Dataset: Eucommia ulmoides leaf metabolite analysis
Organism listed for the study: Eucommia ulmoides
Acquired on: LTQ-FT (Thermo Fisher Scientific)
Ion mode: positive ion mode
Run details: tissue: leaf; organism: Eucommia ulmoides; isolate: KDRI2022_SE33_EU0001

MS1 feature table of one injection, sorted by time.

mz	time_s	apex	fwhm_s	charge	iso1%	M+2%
380.032	2223	6.4e4	26	-	-	-
308.001	2223	5.6e4	66	1	13	87
376.029	2223	4.9e4	407	-	-	-
453.270	2223	2.6e4	10	-	-	-
815.290	2223	2.2e4	8	-	-	-
376.043	2223	1.8e4	12	-	-	-
793.308	2225	1.4e4	8	-	-	-
833.300	2227	1.4e4	10	-	-	-
659.401	2229	1.4e4	11	-	-	-
886.429	2234	4.5e4	9	1	34	-
891.385	2234	3.9e4	9	-	-	-
455.134	2234	1.7e4	20	-	-	-
558.275	2234	1.3e4	13	-	-	-
623.304	2236	2.0e4	13	1	62	-
715.352	2238	2.2e4	40	1	45	-
380.032	2240	6.0e4	10	1	12	-
478.265	2240	4.6e4	9	-	-	-
483.220	2240	4.1e4	9	-	-	-
769.363	2242	4.4e4	8	1	38	-
764.408	2242	2.9e4	8	-	-	-
469.354	2242	2.4e4	46	-	-	-
710.397	2242	1.7e4	19	-	-	-
975.480	2242	1.6e4	8	-	-	-
970.524	2242	1.5e4	8	-	-	-
309.998	2244	4.9e4	91	-	-	-
311.995	2244	1.9e4	27	-	-	-
747.380	2244	1.6e4	15	-	-	-
453.270	2246	1.3e4	13	-	-	-
504.281	2249	1.7e4	21	-	-	-
377.042	2253	4.0e4	13	1	9	-
694.366	2253	2.5e4	9	-	-	-
699.321	2253	2.0e4	12	-	-	-
1080.519	2253	1.7e4	27	-	-	-
483.272	2253	1.5e4	33	-	-	-
701.337	2253	1.4e4	43	-	-	-
459.129	2257	2.5e4	8	-	-	-
829.384	2257	2.3e4	10	-	-	-
824.429	2257	1.4e4	10	1	56	-
421.128	2259	2.2e4	15	-	-	-
380.032	2261	5.4e4	18	-	-	-
377.042	2261	3.8e4	8	-	-	-
936.409	2261	2.1e4	8	-	-	-
540.613	2261	1.8e4	72	-	-	-
1224.560	2261	1.7e4	8	1	56	-
697.309	2263	2.9e4	8	1	43	-
692.354	2263	2.6e4	8	-	-	-
692.374	2263	2.2e4	8	-	-	-
477.285	2263	2.0e4	10	-	-	-
843.456	2263	1.8e4	144	-	-	-
639.311	2263	1.7e4	14	-	-	-
657.349	2263	1.7e4	10	-	-	-
483.220	2265	2.3e4	8	-	-	-
724.412	2267	5.8e4	10	1	32	-
850.408	2267	3.8e4	16	1	41	-
729.355	2267	2.6e4	10	-	-	-
729.332	2267	2.5e4	12	1	34	-
421.128	2267	2.3e4	10	1	23	-
724.377	2267	1.3e4	14	1	38	-
855.364	2269	2.8e4	17	1	42	-
671.328	2269	1.9e4	15	1	32	-
761.394	2269	1.7e4	9	-	-	-
986.518	2269	1.3e4	10	-	-	-
833.382	2271	1.5e4	28	-	-	-
1096.513	2273	2.2e4	17	1	52	-
609.294	2273	1.8e4	228	-	-	-
721.225	2273	1.5e4	45	-	-	-
380.032	2275	5.4e4	8	1	19	-
377.042	2275	3.8e4	20	-	-	-
469.354	2275	2.2e4	23	-	-	-
1078.502	2275	2.1e4	30	1	65	-
611.288	2275	2.0e4	74	-	-	-
936.408	2277	3.3e4	28	1	58	-
311.995	2277	2.0e4	28	-	-	-
919.382	2277	1.7e4	24	-	-	-
309.999	2283	4.3e4	9	-	-	-
469.354	2285	2.3e4	17	-	-	-
380.032	2287	5.1e4	16	-	-	-
882.434	2287	1.7e4	16	-	-	-
304.641	2287	1.3e4	70	2	56	-
803.407	2291	1.3e4	14	-	-	-
838.445	2293	3.3e4	20	1	43	-
843.400	2293	3.3e4	14	1	36	-
941.364	2293	2.0e4	38	-	-	-
785.397	2293	1.4e4	18	1	63	-
673.343	2295	5.9e4	10	1	41	-
708.369	2295	4.0e4	10	1	70	-
1158.102	2295	2.3e4	8	-	-	-
365.154	2295	2.1e4	8	2	43	-
713.323	2297	6.7e4	8	1	24	-
713.303	2297	5.8e4	10	1	28	-
708.347	2297	4.1e4	8	1	48	-
637.322	2297	2.5e4	10	-	-	-
356.668	2297	2.4e4	12	-	-	-
356.659	2297	1.8e4	8	-	-	-
655.304	2297	1.5e4	8	-	-	-
493.280	2299	2.4e4	10	-	-	-
705.370	2299	1.4e4	20	-	-	-
713.354	2299	1.3e4	10	-	-	-
740.408	2301	5.9e4	14	1	27	-
641.315	2301	3.5e4	10	-	-	-
